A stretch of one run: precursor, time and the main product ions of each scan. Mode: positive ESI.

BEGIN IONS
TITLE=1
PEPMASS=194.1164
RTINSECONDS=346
194.1148 100
188.9609 6
182.0670 6
180.0681 11
172.9521 7
171.9870 13
171.9649 5
170.9507 5
168.0759 5
163.0697 9
161.0927 10
161.0451 8
154.9919 7
154.0354 9
152.9339 4
151.9455 10
136.0434 6
135.0406 40
133.0891 9
131.0011 8
125.0581 6
110.9711 8
107.0681 8
89.0614 11
END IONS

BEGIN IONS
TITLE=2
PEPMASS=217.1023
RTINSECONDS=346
217.1051 100
211.9469 7
199.1327 9
195.0161 5
192.9744 16
186.0713 7
181.1155 7
177.0085 11
175.9131 9
174.9003 8
173.9943 11
172.9434 8
165.0288 11
160.0050 4
158.9895 7
147.0042 11
140.9986 10
137.1159 5
134.8785 6
133.9553 6
132.9606 9
129.0912 10
128.9845 6
126.9483 4
126.8319 5
115.9560 8
END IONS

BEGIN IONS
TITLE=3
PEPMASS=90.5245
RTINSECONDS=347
88.0207 32
88.0042 10
87.0031 100
77.9992 9
END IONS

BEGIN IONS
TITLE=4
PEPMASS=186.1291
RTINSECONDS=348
186.1303 11
181.1244 41
181.0309 4
180.9996 3
176.0371 7
166.0306 2
164.0294 17
163.1121 100
163.0232 6
151.1398 4
146.8337 4
146.1001 6
146.0187 13
145.9919 5
145.1020 47
144.9961 8
143.9537 5
143.0817 5
127.0928 10
127.0729 5
125.9778 4
125.1354 4
123.1209 4
120.9757 6
113.9624 6
104.9895 3
102.9666 4
102.8784 6
99.0608 9
98.9713 6
95.0857 5
89.0408 4
85.0275 4
84.9569 5
77.0016 4
END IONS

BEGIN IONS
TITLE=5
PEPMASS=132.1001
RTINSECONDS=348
132.0991 59
129.0320 8
126.0274 9
114.0885 8
95.0120 15
88.0129 10
86.0958 100
END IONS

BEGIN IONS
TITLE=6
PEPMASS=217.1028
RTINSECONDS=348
217.1045 100
213.9854 6
195.0478 7
178.0064 5
176.9731 14
176.0195 10
175.9640 11
174.9933 11
170.9779 7
169.9973 7
159.0415 7
159.0057 8
158.9800 7
158.9294 7
157.0243 8
147.9758 8
139.9747 8
135.9275 9
133.9650 17
133.9266 12
126.9721 6
126.0294 16
123.0349 7
122.9977 13
116.0593 5
112.0380 10
100.9915 6
98.9725 5
END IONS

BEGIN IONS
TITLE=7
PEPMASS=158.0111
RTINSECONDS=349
134.0264 14
125.0212 10
117.0655 7
98.9756 100
END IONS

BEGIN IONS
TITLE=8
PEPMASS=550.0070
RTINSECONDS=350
539.9996 12
532.0111 20
531.5016 48
529.3527 14
528.4966 12
527.5080 15
526.9915 100
526.9359 14
526.5046 50
525.9941 30
519.4973 22
516.9984 23
509.0644 21
503.9523 13
464.6906 12
457.0574 15
451.4909 13
442.4769 30
437.9981 15
398.9674 13
381.3668 12
350.9811 12
326.9570 14
321.9251 17
315.0828 13
293.0583 17
265.0612 16
250.9347 13
215.1205 16
213.0407 14
206.9772 13
133.9564 17
131.9765 12
130.9993 12
121.0132 13
95.0083 15
END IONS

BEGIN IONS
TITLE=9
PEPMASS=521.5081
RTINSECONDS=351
518.9523 8
516.4968 7
509.5349 9
507.9987 47
507.5015 61
505.5704 8
501.0010 13
500.4865 10
499.9926 14
498.9945 40
498.6930 7
498.4951 100
485.2250 7
480.5511 9
478.9080 7
474.9711 11
474.4696 9
458.9747 8
455.5242 11
434.9568 7
422.0829 7
407.0327 14
395.0148 10
389.0779 8
364.9955 7
358.6584 13
352.6720 7
345.0328 7
334.9251 10
294.3335 8
282.1506 8
217.1059 11
211.1148 11
188.9514 7
119.0834 9
95.0086 8
END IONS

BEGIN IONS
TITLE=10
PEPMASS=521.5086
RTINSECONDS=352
507.9730 11
507.4944 85
505.1564 14
499.0038 17
498.6597 13
498.4938 100
489.4864 17
474.4912 14
473.9856 16
463.0383 10
455.0073 11
424.2525 12
422.7765 14
410.9848 10
410.4078 10
405.0746 13
403.0556 15
400.9962 12
395.4794 21
386.4764 9
381.6910 10
376.9781 11
352.8557 11
330.8772 9
293.0911 10
272.8315 11
253.9309 13
232.9819 11
186.9202 12
184.0137 10
174.9129 14
167.1165 12
155.0923 13
88.9702 14
84.0795 12
80.9461 9
END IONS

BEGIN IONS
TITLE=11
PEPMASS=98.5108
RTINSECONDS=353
92.9997 43
88.0214 39
87.0030 100
86.0239 36
79.0163 55
END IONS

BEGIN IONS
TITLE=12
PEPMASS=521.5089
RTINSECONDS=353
519.1157 12
509.9908 16
507.9997 47
507.4907 89
505.7142 14
503.2096 11
499.9274 14
499.4902 12
498.9885 25
498.4915 100
498.4461 13
489.5049 31
475.6656 14
474.5037 18
470.9923 16
464.2012 13
462.6664 13
455.9635 18
444.9772 12
436.0428 14
410.8841 20
404.4858 11
402.1505 12
396.1205 12
379.1086 14
316.8961 12
302.9699 12
271.9757 13
260.0513 12
215.0556 13
192.9897 17
186.9788 13
148.0618 12
122.9809 13
113.0600 12
99.9881 19
END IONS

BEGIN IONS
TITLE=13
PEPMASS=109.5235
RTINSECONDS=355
104.0344 12
100.0235 6
96.0034 10
87.0030 100
86.0062 32
77.9977 14
END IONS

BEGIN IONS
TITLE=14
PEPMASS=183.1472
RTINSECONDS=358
172.0517 13
168.9582 9
166.1538 8
165.0390 9
159.9637 17
158.9698 6
156.1365 100
142.0372 12
141.9559 33
138.9647 10
137.0799 15
115.9777 8
113.9619 11
98.0459 10
97.9680 36
84.9421 16
END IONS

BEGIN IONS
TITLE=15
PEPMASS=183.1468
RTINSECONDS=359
183.1476 100
161.1295 8
161.0484 9
159.9673 39
158.9816 10
157.9989 13
156.1343 76
142.9609 15
142.0304 20
141.9674 25
141.9530 24
140.9637 9
140.0020 24
120.9752 8
98.9717 12
97.9668 37
END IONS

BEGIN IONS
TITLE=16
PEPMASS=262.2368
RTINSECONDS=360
262.2372 100
253.1139 7
242.0193 18
239.0410 13
238.9556 10
231.0223 9
217.0826 19
215.1053 8
214.2120 13
210.8721 9
210.0808 6
208.9941 4
204.9815 10
194.1125 8
193.9928 8
184.9855 7
160.9885 7
140.9915 8
131.9827 7
122.0797 6
95.0758 9
END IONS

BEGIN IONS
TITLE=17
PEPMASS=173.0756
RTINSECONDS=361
173.0785 100
167.9439 6
166.9812 16
165.0055 15
163.1113 14
161.0836 15
160.9928 14
157.0881 8
150.0082 25
149.9581 18
144.9955 17
139.0141 9
134.0105 9
133.9217 12
132.9547 7
132.0040 19
131.9437 15
131.9287 25
131.0085 6
122.0239 11
117.0672 6
115.9530 8
104.9825 16
97.9890 11
97.9770 12
END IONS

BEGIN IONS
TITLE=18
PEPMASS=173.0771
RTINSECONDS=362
173.0768 100
170.0824 7
168.9633 4
167.9732 6
167.9507 3
163.1137 5
159.9775 6
158.0813 6
157.1061 5
155.9681 4
150.9727 6
149.9408 10
149.0258 7
144.0412 4
139.0156 9
137.9648 7
132.0002 5
131.9287 27
131.0267 7
125.0961 4
116.0715 4
90.9025 4
END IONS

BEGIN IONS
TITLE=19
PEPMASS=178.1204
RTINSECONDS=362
178.1234 100
160.0101 6
158.9978 5
154.9582 4
140.9904 6
119.0453 14
116.0016 8
100.9899 4
98.9756 6
END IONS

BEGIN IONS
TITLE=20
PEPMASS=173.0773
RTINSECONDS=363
173.0781 100
155.9769 12
153.0257 14
150.0098 9
142.9536 8
131.9292 12
125.9824 8
121.0129 16
115.9556 9
111.9746 15
110.0597 12
107.0049 17
104.0341 9
90.9001 11
END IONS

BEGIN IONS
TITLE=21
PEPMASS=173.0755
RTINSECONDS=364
173.0770 100
168.9772 11
167.0049 7
154.9953 9
150.0143 14
149.9380 18
149.0525 9
149.0006 4
146.9781 5
142.9407 9
139.0136 5
132.9572 9
132.8848 6
132.0021 12
131.9284 29
101.0589 8
97.9900 5
END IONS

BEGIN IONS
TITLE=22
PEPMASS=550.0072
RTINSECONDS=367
547.8135 7
540.9990 15
537.9756 11
531.5162 18
531.4786 18
528.9885 8
527.9910 16
527.4950 22
526.9900 100
526.5005 40
522.2081 10
519.9893 8
519.5167 15
518.0340 8
510.0000 9
509.4299 10
483.0178 8
467.9537 7
467.9261 7
460.8738 8
424.0277 9
396.9772 7
389.6996 10
362.2807 8
359.9352 10
319.9324 8
310.9207 7
304.9798 9
271.9047 8
261.9500 10
209.0953 7
194.9733 7
140.9962 7
118.9983 9
115.9568 10
99.9871 8
END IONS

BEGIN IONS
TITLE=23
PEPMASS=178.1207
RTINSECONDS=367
178.1202 100
159.8354 3
159.0013 5
148.0280 10
139.0265 7
136.9520 5
134.9923 5
131.0016 4
119.0479 10
118.9194 7
117.0657 6
98.9734 9
92.0575 6
91.0565 8
END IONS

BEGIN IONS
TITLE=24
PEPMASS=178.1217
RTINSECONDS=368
178.1199 100
167.0694 8
165.9746 8
161.1246 4
159.0146 5
154.9631 10
154.9438 6
153.9417 6
149.0069 6
143.9738 7
140.9981 12
119.0488 7
118.9467 4
116.9875 6
98.9712 6
91.0526 5
END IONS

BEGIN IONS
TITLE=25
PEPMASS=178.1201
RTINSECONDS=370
178.1201 100
173.0500 3
165.0444 7
157.0516 4
154.9272 4
146.9979 5
144.0208 8
136.9945 6
131.9738 5
126.9689 6
119.0482 15
116.9756 8
98.9768 6
91.0510 3
89.0572 4
END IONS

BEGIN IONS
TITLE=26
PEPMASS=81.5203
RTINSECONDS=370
79.3431 6
79.0606 19
79.0148 100
77.8419 10
77.0109 16
76.5145 81
END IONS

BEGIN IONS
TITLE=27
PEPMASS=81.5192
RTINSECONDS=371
79.0157 100
END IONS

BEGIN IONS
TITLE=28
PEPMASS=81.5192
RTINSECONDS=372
79.0163 100
78.9725 12
76.5092 4
END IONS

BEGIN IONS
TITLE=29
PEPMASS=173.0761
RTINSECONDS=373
173.0778 100
167.0111 6
158.9795 8
156.1059 8
155.9688 8
150.9648 10
150.0176 15
145.0310 5
132.0008 9
131.9255 10
100.9446 7
97.9890 9
90.9067 10
END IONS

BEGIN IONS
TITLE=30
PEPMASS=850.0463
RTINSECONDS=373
850.0465 58
842.0582 3
809.0042 26
807.9996 100
807.7688 3
806.9157 5
805.9267 3
753.1384 3
746.4697 5
737.8638 5
689.4232 3
679.9619 4
675.9753 14
657.0087 3
604.8007 4
601.3498 3
551.9125 4
544.9554 4
543.9511 9
509.1322 3
505.8527 4
504.3469 3
485.7636 4
469.1724 6
440.9901 3
362.9328 4
319.9313 5
316.9542 4
304.9377 4
299.9274 7
240.1274 3
236.9585 6
202.0709 5
166.0448 4
101.0682 5
86.0972 3
END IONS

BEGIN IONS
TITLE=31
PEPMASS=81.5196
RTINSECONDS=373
79.0972 16
79.0168 100
78.9715 15
77.2141 14
END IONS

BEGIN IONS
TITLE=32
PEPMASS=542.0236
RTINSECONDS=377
537.7947 9
519.0052 11
510.5092 27
510.0031 62
508.0169 10
507.4954 89
506.5085 11
501.0218 10
498.9954 16
498.4956 100
496.4489 10
496.2970 8
491.9941 8
489.7247 11
489.4880 31
484.7751 8
460.4914 8
452.1247 8
442.7182 10
442.4775 13
433.9703 8
433.9342 29
424.4773 15
397.8853 10
394.9432 8
390.8133 10
386.4698 17
383.9339 10
297.8033 9
250.9142 10
238.8439 14
236.9565 10
229.9205 27
226.0694 11
174.9939 9
168.0378 8
END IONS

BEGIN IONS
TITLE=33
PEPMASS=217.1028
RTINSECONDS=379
217.1024 100
212.9905 6
204.9250 12
204.1434 8
193.0190 8
188.0255 9
187.2068 7
181.1039 9
176.0241 7
163.1244 9
158.0150 27
157.1162 11
134.9625 9
132.9552 12
98.9741 8
END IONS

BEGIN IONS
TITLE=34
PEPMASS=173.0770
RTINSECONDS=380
173.0803 100
161.0268 7
155.9656 11
154.9604 5
150.0085 12
149.9413 5
149.0001 3
142.1424 4
138.0508 11
131.9994 9
131.9256 11
131.0609 9
130.9913 8
130.9307 6
129.9967 6
112.9417 9
84.9437 5
END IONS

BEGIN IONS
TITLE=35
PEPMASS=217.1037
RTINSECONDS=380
217.1021 100
210.9870 5
205.0351 6
192.9756 6
192.0124 6
174.9798 5
174.9522 11
173.9608 4
159.0015 6
158.0060 7
156.0073 7
155.9403 4
149.0116 7
148.0675 8
143.9538 4
140.0033 7
134.8732 4
133.9283 4
98.9724 14
END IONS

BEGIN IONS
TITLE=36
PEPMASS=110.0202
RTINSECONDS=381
110.0163 14
99.9457 13
99.0117 42
98.0176 17
96.1252 15
96.0044 19
92.9989 19
89.0309 18
87.0032 100
77.9948 58
END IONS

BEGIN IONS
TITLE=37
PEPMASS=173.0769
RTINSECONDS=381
173.0760 100
161.0872 9
159.0084 7
150.9492 14
149.9603 6
149.9282 7
146.0117 7
143.9942 5
133.9256 9
132.1048 12
132.0042 9
131.9276 23
131.0378 9
123.1148 7
90.8929 7
84.9562 6
END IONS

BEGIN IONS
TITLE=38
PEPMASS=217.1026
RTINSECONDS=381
217.1041 100
208.2295 8
206.0570 6
195.9539 6
194.9791 5
194.9608 6
175.9875 5
174.9755 4
174.9518 4
173.0108 5
169.9465 5
160.0890 5
149.1342 6
146.9812 6
145.0323 4
140.9976 6
140.0044 20
136.9305 8
134.9598 6
134.8819 5
133.9208 3
126.9673 7
117.0076 6
111.0414 5
90.9745 3
END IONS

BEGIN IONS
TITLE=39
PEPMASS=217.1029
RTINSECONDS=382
217.1023 100
207.0195 6
198.1459 6
180.9666 7
176.9826 11
176.0209 10
173.9869 7
165.0080 5
156.0329 7
150.9639 3
147.1096 6
147.0795 7
142.0290 10
140.0029 5
134.9624 6
133.9230 4
131.9239 6
110.9790 6
98.9756 12
97.9900 6
76.9279 5
END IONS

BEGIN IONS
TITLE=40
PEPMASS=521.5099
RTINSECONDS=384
510.6681 8
510.4958 9
509.9937 23
508.0056 10
507.4959 41
501.0208 7
498.7303 7
498.4933 100
489.4842 14
488.4272 9
483.4720 7
478.8842 6
468.5298 8
465.1580 6
464.9274 8
463.0183 7
441.4161 6
434.0871 8
432.9287 9
409.1372 11
395.4758 17
386.0094 8
384.1338 6
382.1770 9
376.8945 8
344.9664 12
337.8635 7
324.9259 6
320.9092 9
253.0634 8
246.1478 7
220.9952 7
168.0326 9
140.9970 9
130.9991 7
99.9875 7
END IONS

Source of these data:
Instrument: maXis
Run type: blank
Title: CalTech murine model autism study
Tags: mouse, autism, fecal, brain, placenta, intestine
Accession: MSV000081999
